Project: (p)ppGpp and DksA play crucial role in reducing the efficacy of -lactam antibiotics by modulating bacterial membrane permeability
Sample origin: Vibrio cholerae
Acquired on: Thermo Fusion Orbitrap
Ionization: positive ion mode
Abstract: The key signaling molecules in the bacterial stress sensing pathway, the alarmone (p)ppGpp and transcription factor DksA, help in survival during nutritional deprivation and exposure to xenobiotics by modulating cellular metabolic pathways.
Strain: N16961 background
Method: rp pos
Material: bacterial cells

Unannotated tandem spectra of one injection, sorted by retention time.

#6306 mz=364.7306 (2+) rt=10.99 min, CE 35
Vs [over 60%]: 449.199
S [25 to 60%]: 136.932 / 154.942 / 210.969 / 685.415 / 431.189
M [5 to 25%]: 192.958 / 172.953 / 450.203 / 447.184 / 228.979 / 686.418 / 429.173 / 293.180 / 375.162 / 311.191 / 393.175 / 432.192
W [up to 5%]: 197.984 / 463.214 / 173.535 / 313.207 / 364.732 / 467.209 / 168.958 / 448.187 / 475.213 / 224.984

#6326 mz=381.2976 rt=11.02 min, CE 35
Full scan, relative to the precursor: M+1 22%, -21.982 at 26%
Vs [over 60%]: 381.299

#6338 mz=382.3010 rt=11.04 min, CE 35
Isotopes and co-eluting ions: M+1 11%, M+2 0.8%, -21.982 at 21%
Vs [over 60%]: 382.303
M [5 to 25%]: 381.299
W [up to 5%]: 382.442

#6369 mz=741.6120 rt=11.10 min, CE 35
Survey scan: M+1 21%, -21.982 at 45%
Vs [over 60%]: 382.303 / 381.299
S [25 to 60%]: 383.305

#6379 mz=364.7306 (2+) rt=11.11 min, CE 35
Vs [over 60%]: 449.199
S [25 to 60%]: 136.932 / 154.942 / 685.415 / 210.969 / 431.189
M [5 to 25%]: 192.958 / 450.203 / 172.953 / 686.418 / 447.184 / 228.979 / 463.214 / 429.174 / 293.180 / 375.161 / 393.173 / 311.190
W [up to 5%]: 432.192 / 224.984 / 295.195 / 174.947 / 313.206 / 194.974 / 197.984 / 118.921 / 173.533 / 373.146

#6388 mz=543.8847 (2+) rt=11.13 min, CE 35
Vs [over 60%]: 449.200
S [25 to 60%]: 685.415 / 789.500 / 431.189 / 543.887 / 538.284 / 549.490
M [5 to 25%]: 447.184 / 210.969 / 136.932 / 790.506 / 154.942 / 192.958 / 429.175 / 197.984 / 787.483 / 450.203 / 364.732 / 686.418 / 375.163 / 228.979 / 477.232 / 179.974 / 293.180 / 550.496 / 393.171 / 539.288 / 373.146

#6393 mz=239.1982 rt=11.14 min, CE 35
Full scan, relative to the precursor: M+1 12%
Vs [over 60%]: 239.199
M [5 to 25%]: 90.008 / 110.872

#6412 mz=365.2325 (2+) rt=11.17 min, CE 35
Vs [over 60%]: 449.199
S [25 to 60%]: 136.932 / 154.942 / 210.969 / 685.415 / 431.189
M [5 to 25%]: 450.203 / 172.953 / 192.958 / 447.184 / 686.418 / 228.979 / 293.180 / 375.162 / 432.193 / 429.173 / 463.215 / 311.190 / 393.173
W [up to 5%]: 687.419 / 168.958 / 313.207 / 118.921 / 197.984 / 448.188 / 451.205 / 294.183 / 174.948

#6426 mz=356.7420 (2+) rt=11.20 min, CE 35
Vs [over 60%]: 669.435 / 156.975 / 182.007
S [25 to 60%]: 57.070 / 238.033 / 487.044 / 287.774 / 431.208 / 71.086 / 247.326 / 480.372 / 467.721 / 650.255 / 125.902 / 194.992 / 69.030 / 85.101 / 336.813 / 295.213 / 122.448 / 120.028 / 103.318 / 200.017 / 255.640 / 67.197 / 177.389 / 180.817 / 156.409

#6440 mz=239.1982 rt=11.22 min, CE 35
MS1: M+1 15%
Vs [over 60%]: 239.199
M [5 to 25%]: 145.072 / 88.969

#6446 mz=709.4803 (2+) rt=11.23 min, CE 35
Vs [over 60%]: 549.490
M [5 to 25%]: 550.493 / 572.209 / 449.200 / 290.936 / 529.166 / 869.478 / 709.483 / 570.193 / 81.070 / 95.086 / 109.102 / 447.184 / 83.086 / 527.150 / 308.946 / 431.189 / 71.086 / 69.070 / 554.198 / 429.174 / 67.055 / 685.413 / 585.193
W [up to 5%]: 121.102 / 615.253 / 97.102 / 583.177

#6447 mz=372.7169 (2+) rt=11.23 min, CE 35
Vs [over 60%]: 669.437 / 213.957
S [25 to 60%]: 156.975 / 670.439 / 431.206 / 226.941 / 182.007 / 57.070 / 309.153 / 71.086 / 269.983 / 81.070 / 238.034 / 195.946 / 194.991 / 95.086
M [5 to 25%]: 451.233 / 69.070 / 220.023 / 67.055 / 83.086 / 508.214 / 213.002 / 445.146 / 208.930 / 295.213 / 138.965 / 463.156

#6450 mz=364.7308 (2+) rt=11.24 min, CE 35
Vs [over 60%]: 449.199
S [25 to 60%]: 685.414 / 172.953 / 154.942 / 228.979 / 463.215
M [5 to 25%]: 136.932 / 210.969 / 186.969 / 450.203 / 686.418 / 447.184 / 242.995 / 311.191 / 168.958 / 190.964 / 393.173 / 431.189 / 224.984 / 204.979 / 464.218 / 467.210
W [up to 5%]: 481.226 / 461.199 / 407.189 / 325.206 / 200.984 / 429.173

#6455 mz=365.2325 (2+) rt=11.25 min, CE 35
Vs [over 60%]: 449.199
S [25 to 60%]: 136.932 / 154.942 / 210.969 / 685.414 / 431.189
M [5 to 25%]: 172.953 / 192.958 / 450.203 / 686.417 / 228.979 / 447.184 / 293.180 / 375.162 / 463.217 / 393.172 / 311.191 / 429.174 / 432.192
W [up to 5%]: 467.208 / 313.205 / 687.419 / 224.984 / 173.535 / 118.921 / 168.958 / 174.948 / 179.974

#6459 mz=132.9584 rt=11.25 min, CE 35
Vs [over 60%]: 86.993 / 105.004 / 68.983
S [25 to 60%]: 119.020
M [5 to 25%]: 101.009 / 73.065 / 91.025 / 51.033 / 58.973 / 118.868 / 111.010

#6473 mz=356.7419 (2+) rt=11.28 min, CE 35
Vs [over 60%]: 669.437 / 156.975 / 431.206
S [25 to 60%]: 670.439 / 182.007 / 194.991 / 238.034 / 617.204 / 54.330 / 685.427 / 69.070 / 260.886 / 81.070 / 663.630 / 703.803 / 315.052 / 577.630 / 295.213 / 319.797 / 57.070 / 367.099
M [5 to 25%]: 88.286 / 94.095 / 313.778 / 99.210

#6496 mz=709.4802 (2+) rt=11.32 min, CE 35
Vs [over 60%]: 549.490
M [5 to 25%]: 550.493 / 572.209 / 449.200 / 290.935 / 709.490 / 95.086 / 81.070 / 570.194 / 529.166 / 869.474 / 447.184 / 83.086 / 527.151 / 308.946 / 71.086 / 429.172 / 431.188 / 685.415 / 69.070 / 554.198 / 585.191 / 97.102
W [up to 5%]: 583.178 / 615.251 / 67.054 / 109.101 / 728.456

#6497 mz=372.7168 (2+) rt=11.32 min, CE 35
Vs [over 60%]: 669.437 / 213.957
S [25 to 60%]: 670.441 / 156.975 / 57.070 / 431.206 / 182.007 / 309.152 / 226.941 / 71.086 / 269.983 / 195.947 / 95.086 / 194.991
M [5 to 25%]: 451.232 / 220.023 / 83.086 / 238.034 / 295.213 / 81.070 / 508.214 / 73.047 / 69.070 / 549.493 / 445.146 / 67.055 / 244.598 / 356.743

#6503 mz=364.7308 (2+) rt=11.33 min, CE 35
Vs [over 60%]: 449.199
S [25 to 60%]: 136.932 / 154.942 / 210.969 / 685.415 / 431.189
M [5 to 25%]: 192.958 / 450.203 / 172.953 / 447.184 / 686.418 / 228.979 / 293.180 / 375.162 / 429.173 / 311.191 / 463.216 / 432.192 / 393.173
W [up to 5%]: 197.985 / 313.206 / 168.958 / 212.984 / 224.985 / 174.947 / 190.963 / 467.211 / 295.196

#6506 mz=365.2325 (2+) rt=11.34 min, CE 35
Vs [over 60%]: 449.200
S [25 to 60%]: 136.932 / 154.942 / 685.415 / 210.969 / 431.189
M [5 to 25%]: 450.203 / 192.958 / 172.953 / 686.418 / 228.980 / 447.184 / 293.180 / 375.163 / 432.192 / 463.215 / 311.191 / 429.174 / 393.172
W [up to 5%]: 451.205 / 313.207 / 295.196 / 168.958 / 197.985 / 448.187 / 174.947 / 687.418 / 179.974

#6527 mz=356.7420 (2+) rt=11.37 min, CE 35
Vs [over 60%]: 338.343
S [25 to 60%]: 339.347 / 83.086 / 69.070
M [5 to 25%]: 97.102 / 321.317 / 310.312 / 57.070 / 81.070 / 303.306 / 95.086 / 71.086 / 109.102 / 149.133 / 121.102 / 55.055 / 135.117 / 156.975 / 114.092 / 100.076 / 669.435 / 111.117 / 322.320 / 107.086 / 67.055 / 111.081 / 97.065
W [up to 5%]: 311.315

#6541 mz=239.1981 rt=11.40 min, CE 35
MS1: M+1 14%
Vs [over 60%]: 239.199
M [5 to 25%]: 57.070 / 66.942

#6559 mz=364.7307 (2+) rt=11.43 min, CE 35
Vs [over 60%]: 449.200
S [25 to 60%]: 136.932 / 685.415 / 154.942 / 210.969 / 431.189
M [5 to 25%]: 172.953 / 192.958 / 450.203 / 686.417 / 447.183 / 228.979 / 293.180 / 375.163 / 463.216 / 429.172 / 393.173 / 311.191
W [up to 5%]: 432.193 / 197.985 / 168.958 / 313.207 / 118.921 / 295.195 / 467.212 / 212.984 / 373.147 / 224.984

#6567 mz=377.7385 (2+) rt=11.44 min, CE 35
Vs [over 60%]: 475.215
S [25 to 60%]: 457.205 / 136.932
M [5 to 25%]: 476.219 / 154.942 / 210.969 / 192.958 / 458.208 / 321.212 / 447.184 / 172.953 / 429.174 / 197.985 / 489.230 / 228.979 / 401.178 / 339.222
W [up to 5%]: 179.974 / 195.123 / 89.060 / 711.432 / 319.196 / 173.546 / 293.180

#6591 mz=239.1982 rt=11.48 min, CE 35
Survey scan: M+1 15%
Vs [over 60%]: 239.199
M [5 to 25%]: 57.070 / 95.086 / 104.073

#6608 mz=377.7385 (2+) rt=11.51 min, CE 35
Vs [over 60%]: 475.216
S [25 to 60%]: 457.205 / 136.932
M [5 to 25%]: 210.969 / 476.219 / 154.942 / 458.208 / 192.958 / 321.212 / 489.232 / 447.184 / 429.174 / 172.953 / 228.980 / 197.985 / 339.223 / 401.178
W [up to 5%]: 179.974 / 711.432 / 319.196 / 322.216 / 490.236

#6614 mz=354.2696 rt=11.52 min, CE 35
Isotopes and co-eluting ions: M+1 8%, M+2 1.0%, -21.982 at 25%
Vs [over 60%]: 354.271 / 58.066
M [5 to 25%]: 140.144 / 103.076

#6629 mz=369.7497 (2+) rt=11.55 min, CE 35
Vs [over 60%]: 182.007 / 695.453 / 459.237 / 156.975 / 696.457 / 238.033 / 431.204
S [25 to 60%]: 57.070 / 200.018 / 220.022 / 69.070 / 306.280 / 71.086 / 295.214 / 194.991 / 213.002 / 81.070 / 575.506 / 138.964
M [5 to 25%]: 323.245 / 67.055 / 83.086 / 95.086 / 400.211 / 460.240 / 85.101 / 147.117 / 432.210

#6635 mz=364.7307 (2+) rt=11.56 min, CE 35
Vs [over 60%]: 449.199
S [25 to 60%]: 136.932 / 154.943 / 685.417 / 210.969 / 431.190
M [5 to 25%]: 447.184 / 192.958 / 172.953 / 450.204 / 686.419 / 173.546 / 429.173 / 375.162 / 393.174 / 228.979 / 311.192 / 293.180 / 149.996 / 617.196 / 149.960 / 671.459 / 406.829 / 130.849 / 81.070 / 88.672 / 420.778 / 93.986

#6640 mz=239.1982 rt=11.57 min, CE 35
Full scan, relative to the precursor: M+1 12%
Vs [over 60%]: 239.199
M [5 to 25%]: 90.070 / 59.994 / 212.768 / 63.017

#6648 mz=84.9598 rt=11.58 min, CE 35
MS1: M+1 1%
Vs [over 60%]: 77.934 / 66.568 / 55.381

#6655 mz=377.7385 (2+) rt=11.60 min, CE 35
Vs [over 60%]: 475.216
S [25 to 60%]: 457.205 / 136.932
M [5 to 25%]: 210.969 / 154.942 / 476.219 / 192.958 / 458.208 / 321.212 / 172.953 / 228.979 / 489.231 / 447.184 / 429.174 / 197.985 / 401.178 / 339.223 / 179.974
W [up to 5%]: 711.430 / 293.180 / 322.214 / 712.435 / 161.963

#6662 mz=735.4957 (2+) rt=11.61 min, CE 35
Vs [over 60%]: 575.506
S [25 to 60%]: 475.215 / 457.205
M [5 to 25%]: 576.509 / 598.225 / 81.070 / 95.086 / 735.500 / 290.936 / 570.192 / 895.496 / 69.070 / 447.184 / 121.102 / 429.173 / 555.182 / 527.149 / 83.086 / 109.102 / 67.055 / 97.102 / 563.503 / 135.118 / 308.946 / 476.219
W [up to 5%]: 93.070 / 321.212 / 754.474

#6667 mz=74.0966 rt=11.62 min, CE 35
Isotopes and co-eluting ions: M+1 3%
Vs [over 60%]: 74.097
W [up to 5%]: 55.055 / 58.943 / 50.255 / 66.477 / 58.490

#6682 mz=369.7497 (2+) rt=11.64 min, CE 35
Vs [over 60%]: 182.008 / 695.454 / 173.549
S [25 to 60%]: 459.239 / 57.070 / 156.975 / 238.033 / 71.086 / 696.453 / 306.280 / 194.991 / 295.213 / 220.023 / 200.018 / 431.207 / 95.086
M [5 to 25%]: 575.507 / 323.244 / 67.055 / 109.102 / 329.630 / 290.271 / 281.597 / 147.058 / 695.393 / 81.070 / 624.891 / 222.856

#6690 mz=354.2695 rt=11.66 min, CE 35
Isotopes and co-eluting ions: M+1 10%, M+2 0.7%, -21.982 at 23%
Vs [over 60%]: 354.271
M [5 to 25%]: 353.268

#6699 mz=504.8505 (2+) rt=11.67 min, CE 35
Vs [over 60%]: 475.215 / 377.741 / 457.204
S [25 to 60%]: 711.431
M [5 to 25%]: 378.242 / 476.219 / 429.173 / 321.211 / 641.763 / 401.179 / 210.969 / 514.618 / 302.453 / 179.518 / 130.173 / 64.188 / 96.677 / 221.677 / 179.937 / 132.646 / 828.288 / 274.219 / 666.058 / 72.037 / 341.744 / 83.340 / 78.405 / 73.831

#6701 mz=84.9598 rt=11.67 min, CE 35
Vs [over 60%]: 62.078 / 59.933 / 67.050 / 69.027

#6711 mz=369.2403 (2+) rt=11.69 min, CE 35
Vs [over 60%]: 306.281 / 369.241 / 431.207
S [25 to 60%]: 93.959 / 156.975 / 313.204 / 238.034 / 378.683 / 182.007 / 475.358 / 126.861 / 463.839 / 696.799 / 169.405 / 377.827 / 144.541 / 73.814 / 142.431 / 84.210 / 326.208 / 162.388 / 101.494 / 349.506 / 116.866

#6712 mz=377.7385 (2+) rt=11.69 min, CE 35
Vs [over 60%]: 475.215
S [25 to 60%]: 457.205 / 210.969 / 136.932
M [5 to 25%]: 154.942 / 476.219 / 321.211 / 192.958 / 489.231 / 458.208 / 197.985 / 447.185 / 172.953 / 339.222 / 429.174 / 401.179 / 228.979
W [up to 5%]: 179.974 / 712.432 / 174.947 / 311.189 / 319.197 / 377.738

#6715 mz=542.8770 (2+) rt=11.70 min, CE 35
Vs [over 60%]: 475.215 / 457.205
S [25 to 60%]: 377.740
M [5 to 25%]: 711.430 / 510.253 / 542.879 / 476.219 / 575.506 / 787.484 / 210.969 / 136.932 / 447.185 / 429.174 / 192.958 / 458.207 / 197.984 / 321.212 / 154.942 / 712.435 / 401.178 / 489.231
W [up to 5%]: 759.455 / 179.974 / 378.242 / 788.486 / 228.980 / 576.508 / 339.222

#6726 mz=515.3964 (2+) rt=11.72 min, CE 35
Vs [over 60%]: 350.259
S [25 to 60%]: 350.761
M [5 to 25%]: 231.144 / 313.206 / 387.244 / 112.029 / 295.196 / 223.050 / 131.002
W [up to 5%]: 71.086 / 231.646 / 95.086 / 313.275 / 149.013 / 85.102

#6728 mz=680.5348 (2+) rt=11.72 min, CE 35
Vs [over 60%]: 350.259
S [25 to 60%]: 350.761
M [5 to 25%]: 231.144 / 515.399 / 112.029 / 313.206 / 387.243 / 223.050 / 515.900
W [up to 5%]: 295.196 / 131.002 / 71.086 / 313.275 / 231.646

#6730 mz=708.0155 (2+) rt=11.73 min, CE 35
Vs [over 60%]: 542.880 / 475.215
S [25 to 60%]: 457.205 / 543.381
M [5 to 25%]: 510.253 / 377.740 / 575.506 / 711.430 / 476.219 / 787.483 / 447.184 / 429.174 / 458.208 / 489.231
W [up to 5%]: 192.958 / 210.969 / 401.178 / 378.242 / 321.212 / 197.985 / 136.932 / 179.974 / 788.486 / 759.452 / 576.510 / 712.436 / 449.200 / 154.943

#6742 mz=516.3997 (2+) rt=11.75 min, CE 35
Vs [over 60%]: 350.761 / 350.259
S [25 to 60%]: 351.262
M [5 to 25%]: 231.144 / 313.206 / 112.029 / 387.244 / 223.050 / 231.646 / 131.002 / 295.196 / 388.247 / 314.209 / 71.086 / 351.764
W [up to 5%]: 95.086 / 149.013 / 143.017 / 85.102 / 296.199 / 313.275 / 232.147 / 57.070 / 112.530 / 224.053 / 109.102 / 81.070 / 67.055

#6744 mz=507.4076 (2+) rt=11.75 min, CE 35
Vs [over 60%]: 342.271 / 371.266
S [25 to 60%]: 342.772
M [5 to 25%]: 207.072 / 223.155 / 372.269 / 71.086 / 95.086 / 313.275 / 104.040 / 315.240 / 85.102
W [up to 5%]: 81.070 / 57.070 / 173.552 / 109.102 / 427.293 / 333.249 / 83.086 / 173.531 / 445.304 / 67.055 / 239.238 / 335.118 / 133.035 / 159.051 / 223.656

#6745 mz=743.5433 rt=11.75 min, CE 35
Vs [over 60%]: 195.004 / 413.268
M [5 to 25%]: 549.490 / 571.472
W [up to 5%]: 95.086 / 301.142 / 176.993 / 81.070 / 83.086 / 67.055 / 69.070 / 71.086 / 109.102 / 121.102 / 57.070

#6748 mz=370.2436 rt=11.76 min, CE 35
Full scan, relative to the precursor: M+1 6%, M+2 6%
Vs [over 60%]: 156.975 / 182.007 / 91.058 / 285.011 / 73.047 / 200.018
S [25 to 60%]: 57.070 / 194.991 / 69.070 / 71.086 / 81.070 / 355.070 / 362.801 / 83.086 / 213.002 / 176.832 / 220.023 / 94.087 / 112.129 / 97.101 / 62.936 / 51.049 / 80.060

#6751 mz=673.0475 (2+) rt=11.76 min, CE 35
Vs [over 60%]: 342.271
S [25 to 60%]: 371.265 / 342.771 / 459.282 / 89.060 / 575.507 / 133.086 / 173.547
M [5 to 25%]: 283.225 / 223.155 / 372.269 / 343.272 / 95.086 / 207.072 / 313.273 / 177.113 / 844.354 / 508.410 / 1154.009 / 329.950 / 81.070 / 108.629 / 86.473 / 384.512 / 291.110 / 88.442 / 159.910 / 107.313

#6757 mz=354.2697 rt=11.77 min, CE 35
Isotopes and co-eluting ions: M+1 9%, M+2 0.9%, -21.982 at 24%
Vs [over 60%]: 354.271
W [up to 5%]: 173.548 / 58.065

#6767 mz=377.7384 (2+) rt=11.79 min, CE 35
Vs [over 60%]: 475.215
S [25 to 60%]: 457.205 / 136.932
M [5 to 25%]: 476.219 / 210.969 / 154.942 / 192.958 / 458.208 / 321.212 / 447.184 / 172.953 / 489.231 / 197.985 / 228.979 / 429.174 / 401.178 / 339.222
W [up to 5%]: 179.974 / 711.430 / 575.506 / 373.147 / 319.195 / 161.964
